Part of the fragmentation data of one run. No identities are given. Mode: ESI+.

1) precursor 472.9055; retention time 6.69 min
Product m/z | 161.019 | 162.996 | 173.008 | 186.068 | 189.014 | 197.012 | 200.951 | 226.877 | 252.869 | 266.998 | 398.321 | 447.275 | 455.274 | 464.920 | 470.460 | 471.275
Relative intensity | 17 | 22 | 12 | 14 | 15 | 16 | 100 | 31 | 14 | 28 | 13 | 15 | 17 | 12 | 17 | 20

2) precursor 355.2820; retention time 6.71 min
Product m/z | 79.053 | 80.949 | 81.001 | 81.068 | 96.996 | 98.077 | 107.086 | 119.050 | 119.076 | 141.019 | 148.119 | 151.075 | 184.073 | 184.885 | 190.925 | 203.106 | 225.157 | 226.946 | 247.173 | 301.001 | 353.273 | 355.283
Relative intensity | 7 | 12 | 7 | 9 | 7 | 7 | 12 | 7 | 7 | 8 | 6 | 7 | 7 | 7 | 6 | 7 | 7 | 7 | 9 | 7 | 9 | 100

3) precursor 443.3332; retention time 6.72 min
Product m/z | 90.973 | 128.954 | 132.990 | 164.919 | 175.112 | 183.149 | 193.091 | 212.200 | 248.102 | 283.112 | 309.127 | 311.007 | 332.131 | 333.175 | 342.311 | 379.188 | 383.244 | 401.207 | 443.332
Relative intensity | 24 | 16 | 13 | 9 | 10 | 11 | 13 | 9 | 12 | 7 | 6 | 7 | 13 | 5 | 11 | 6 | 7 | 7 | 100

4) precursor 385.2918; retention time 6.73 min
Product m/z | 100.113 | 182.894 | 184.070 | 184.889 | 197.080 | 198.886 | 224.882 | 317.205 | 342.163 | 383.271 | 385.293
Relative intensity | 7 | 10 | 13 | 21 | 5 | 8 | 7 | 6 | 4 | 6 | 100

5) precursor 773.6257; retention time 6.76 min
Product m/z | 86.097 | 124.997 | 146.987 | 184.073 | 184.890 | 193.911 | 194.999 | 200.950 | 226.952 | 234.086 | 239.180 | 262.017 | 264.266 | 294.174 | 336.933 | 362.851 | 446.917 | 504.752 | 574.560 | 575.572 | 730.988 | 770.527
Relative intensity | 11 | 6 | 7 | 100 | 5 | 6 | 17 | 14 | 69 | 7 | 5 | 8 | 26 | 5 | 10 | 8 | 5 | 5 | 14 | 5 | 6 | 6

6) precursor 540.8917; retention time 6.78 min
Product m/z | 81.071 | 90.977 | 200.952 | 226.874 | 226.956 | 252.267 | 252.871 | 253.100 | 256.263 | 257.268 | 264.270 | 265.275 | 266.276 | 268.851 | 282.283 | 282.318 | 311.294 | 312.293 | 324.157 | 398.379 | 448.870 | 538.521
Relative intensity | 6 | 20 | 69 | 5 | 9 | 12 | 9 | 5 | 18 | 14 | 100 | 15 | 5 | 7 | 18 | 7 | 9 | 6 | 6 | 6 | 8 | 5

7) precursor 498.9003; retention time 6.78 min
Product m/z | 90.977 | 151.154 | 158.963 | 172.070 | 178.911 | 184.071 | 184.892 | 226.954 | 243.120 | 252.880 | 254.121 | 254.897 | 264.269 | 266.141 | 273.144 | 289.072 | 333.100 | 429.287 | 454.262 | 492.332 | 496.327 | 497.342
Relative intensity | 100 | 13 | 31 | 13 | 10 | 13 | 35 | 52 | 9 | 32 | 9 | 9 | 11 | 12 | 10 | 14 | 11 | 13 | 11 | 9 | 21 | 34

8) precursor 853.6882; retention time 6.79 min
Product m/z | 86.094 | 174.954 | 184.073 | 200.956 | 238.085 | 278.084 | 310.928 | 322.962 | 378.918 | 407.206 | 446.902 | 670.604 | 671.606 | 674.600 | 777.603 | 792.594 | 793.376 | 794.603 | 795.608 | 796.612 | 849.224 | 850.693
Relative intensity | 26 | 12 | 35 | 23 | 12 | 12 | 47 | 19 | 75 | 12 | 36 | 100 | 20 | 12 | 17 | 15 | 12 | 60 | 34 | 15 | 14 | 26

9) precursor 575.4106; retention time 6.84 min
Product m/z | 184.985 | 238.954 | 271.144 | 274.055 | 274.900 | 342.852 | 346.781 | 371.182 | 373.232 | 406.771 | 411.103 | 437.275 | 475.264 | 497.341 | 505.260 | 516.541 | 519.239 | 573.225 | 573.285 | 573.374 | 573.569 | 575.417
Relative intensity | 6 | 10 | 12 | 10 | 9 | 10 | 8 | 14 | 9 | 17 | 7 | 8 | 10 | 9 | 10 | 7 | 8 | 6 | 7 | 12 | 9 | 100

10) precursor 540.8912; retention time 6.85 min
Product m/z | 200.953 | 252.269 | 252.878 | 256.263 | 264.268 | 265.275 | 282.278 | 283.278 | 311.293
Relative intensity | 36 | 10 | 6 | 13 | 100 | 29 | 14 | 7 | 8

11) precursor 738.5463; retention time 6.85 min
Product m/z | 109.100 | 138.060 | 146.981 | 164.009 | 184.073 | 200.952 | 264.926 | 344.229 | 346.797 | 353.199 | 364.278 | 378.906 | 379.238 | 405.276 | 479.350 | 556.511 | 609.343 | 674.508 | 691.502 | 735.481 | 736.648 | 738.550
Relative intensity | 4 | 6 | 9 | 5 | 46 | 11 | 19 | 5 | 6 | 5 | 6 | 5 | 5 | 4 | 4 | 7 | 5 | 8 | 5 | 5 | 6 | 100

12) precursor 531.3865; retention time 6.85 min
Product m/z | 95.048 | 200.950 | 203.101 | 226.954 | 262.913 | 265.300 | 283.262 | 284.263 | 290.286 | 314.951 | 329.210 | 352.800 | 396.284 | 403.296 | 417.218 | 483.250 | 513.428 | 515.364 | 517.174 | 529.389 | 529.501 | 531.386
Relative intensity | 4 | 10 | 2 | 6 | 6 | 3 | 19 | 12 | 3 | 3 | 2 | 3 | 3 | 3 | 5 | 3 | 4 | 4 | 5 | 3 | 3 | 100

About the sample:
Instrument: maXis
Preparation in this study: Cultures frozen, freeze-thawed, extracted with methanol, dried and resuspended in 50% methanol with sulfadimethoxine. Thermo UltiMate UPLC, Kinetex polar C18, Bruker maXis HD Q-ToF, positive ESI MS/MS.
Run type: medium control
Extract: methanol
Method: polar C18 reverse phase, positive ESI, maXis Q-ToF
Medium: fecal culture medium with bile salts
Strain: Bacteroides sp. 2_1_16
Time: 72 h anaerobic incubation
Data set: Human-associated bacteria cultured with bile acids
